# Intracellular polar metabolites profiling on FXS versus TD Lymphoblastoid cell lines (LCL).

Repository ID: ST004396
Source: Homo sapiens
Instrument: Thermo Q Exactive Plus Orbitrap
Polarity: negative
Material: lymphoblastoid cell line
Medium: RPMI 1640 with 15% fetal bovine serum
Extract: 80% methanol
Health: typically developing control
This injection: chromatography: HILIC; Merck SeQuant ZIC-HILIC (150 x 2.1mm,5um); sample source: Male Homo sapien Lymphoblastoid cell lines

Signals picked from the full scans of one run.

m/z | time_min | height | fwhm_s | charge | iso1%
114.055 | 7.20 | 7.0e5 | 35 | - | -
167.020 | 7.22 | 1.5e6 | 16 | 1 | 7
106.040 | 7.25 | 4.9e6 | 7 | - | -
132.056 | 7.25 | 1.3e6 | 9 | - | -
92.024 | 7.25 | 5.7e5 | 7 | - | -
215.032 | 7.27 | 5.7e6 | 13 | 1 | 7
169.833 | 7.27 | 9.0e5 | 15 | - | -
167.836 | 7.27 | 7.5e5 | 10 | - | -
197.807 | 7.27 | 7.4e5 | 13 | - | -
195.810 | 7.27 | 5.9e5 | 13 | - | -
171.831 | 7.27 | 4.5e5 | 15 | - | -
170.832 | 7.30 | 6.4e5 | 10 | - | -
378.098 | 7.30 | 1.0e6 | 6 | 1 | 15
157.036 | 7.32 | 7.1e5 | 6 | - | -
245.043 | 7.35 | 5.8e5 | 14 | 1 | 7
305.045 | 7.35 | 4.4e5 | 13 | 1 | 12
96.968 | 7.37 | 9.2e6 | 7 | - | -
134.894 | 7.37 | 5.9e5 | 29 | - | -
163.839 | 7.37 | 5.5e5 | 26 | - | -
89.023 | 7.39 | 5.5e6 | 15 | - | -
107.035 | 7.39 | 2.5e6 | 6 | - | -
132.056 | 7.39 | 1.6e6 | 6 | - | -
145.051 | 7.39 | 1.4e6 | 6 | - | -
164.839 | 7.39 | 1.3e6 | 23 | - | -
132.885 | 7.39 | 1.3e6 | 4 | - | -
132.867 | 7.39 | 9.9e5 | 15 | - | -
131.035 | 7.39 | 8.7e5 | 6 | - | -
148.051 | 7.39 | 8.6e5 | 6 | - | -
157.051 | 7.39 | 7.9e5 | 6 | - | -
171.067 | 7.39 | 6.4e5 | 6 | - | -
133.051 | 7.39 | 6.2e5 | 6 | - | -
130.040 | 7.39 | 5.6e5 | 6 | - | -
122.035 | 7.39 | 5.6e5 | 6 | - | -
121.051 | 7.39 | 5.2e5 | 6 | - | -
118.040 | 7.39 | 5.2e5 | 6 | - | -
80.915 | 7.39 | 5.1e5 | 14 | - | -
120.056 | 7.39 | 4.8e5 | 6 | - | -
159.067 | 7.39 | 4.5e5 | 6 | - | -
78.917 | 7.39 | 4.3e5 | 10 | - | -
217.048 | 7.42 | 2.0e7 | 13 | 1 | 7
181.071 | 7.42 | 3.4e6 | 12 | 1 | 7
157.036 | 7.42 | 2.5e6 | 7 | 1 | 3
285.046 | 7.42 | 2.1e6 | 10 | 1 | 4
284.049 | 7.42 | 5.5e5 | 10 | - | -
129.892 | 7.42 | 5.0e5 | 6 | - | -
132.885 | 7.44 | 1.9e6 | 4 | - | -
207.068 | 7.44 | 5.1e5 | 12 | - | -
165.040 | 7.49 | 1.5e6 | 9 | 1 | 6
132.885 | 7.51 | 2.0e6 | 6 | 1 | 10
96.968 | 7.54 | 2.1e7 | 10 | 1 | 1
92.927 | 7.54 | 2.7e6 | 16 | - | -
94.924 | 7.54 | 1.9e6 | 16 | - | -
87.007 | 7.54 | 4.5e5 | 13 | - | -
246.057 | 7.56 | 5.4e5 | 15 | 1 | 10
112.984 | 7.56 | 4.4e5 | 14 | - | -
290.089 | 7.57 | 4.7e5 | 10 | 1 | 12
98.966 | 7.59 | 7.8e6 | 17 | - | -
96.968 | 7.61 | 2.1e7 | 7 | - | -
89.023 | 7.61 | 1.4e7 | 4 | 1 | 4
130.888 | 7.61 | 5.4e6 | 17 | 1 | 12
128.891 | 7.61 | 4.5e6 | 17 | 1 | 14
132.056 | 7.61 | 2.0e6 | 4 | 1 | 9
132.867 | 7.61 | 1.2e6 | 14 | - | -
109.040 | 7.61 | 1.1e6 | 12 | - | -
131.035 | 7.61 | 1.1e6 | 10 | - | -
157.051 | 7.61 | 7.7e5 | 10 | - | -
133.051 | 7.61 | 7.4e5 | 10 | - | -
134.035 | 7.61 | 7.2e5 | 10 | - | -
130.040 | 7.61 | 7.0e5 | 10 | - | -
123.027 | 7.61 | 6.5e5 | 14 | - | -
136.051 | 7.61 | 5.3e5 | 12 | - | -
147.067 | 7.61 | 4.7e5 | 9 | - | -
208.934 | 7.63 | 1.5e6 | 7 | - | -
162.842 | 7.63 | 1.5e6 | 23 | - | -
308.099 | 7.63 | 1.2e6 | 4 | 1 | 11
87.007 | 7.63 | 7.0e5 | 22 | - | -
275.054 | 7.63 | 6.7e5 | 10 | 1 | 12
286.912 | 7.63 | 6.7e5 | 19 | - | -
84.008 | 7.63 | 6.0e5 | 19 | - | -
166.834 | 7.63 | 5.8e5 | 23 | - | -
75.007 | 7.63 | 5.5e5 | 23 | - | -
210.931 | 7.63 | 5.5e5 | 7 | - | -
232.925 | 7.63 | 5.2e5 | 17 | - | -
319.007 | 7.64 | 5.6e5 | 6 | 1 | 14
283.030 | 7.64 | 4.6e5 | 4 | 1 | 5
215.032 | 7.66 | 2.2e7 | 27 | 1 | 7
89.023 | 7.66 | 1.8e7 | 10 | 1 | 3
134.864 | 7.66 | 7.3e5 | 49 | - | -
165.836 | 7.66 | 5.3e5 | 26 | - | -
160.841 | 7.66 | 4.5e5 | 27 | - | -
162.838 | 7.66 | 4.4e5 | 27 | - | -
122.024 | 7.68 | 1.0e7 | 39 | - | -
169.833 | 7.68 | 9.4e5 | 9 | - | -
167.836 | 7.68 | 6.9e5 | 7 | - | -
195.810 | 7.68 | 6.1e5 | 13 | - | -
130.086 | 7.68 | 4.6e5 | 6 | - | -
171.831 | 7.68 | 4.4e5 | 9 | - | -
197.807 | 7.71 | 8.2e5 | 12 | - | -
123.027 | 7.73 | 7.1e5 | 41 | 1 | 5
90.026 | 7.73 | 4.9e5 | 23 | - | -
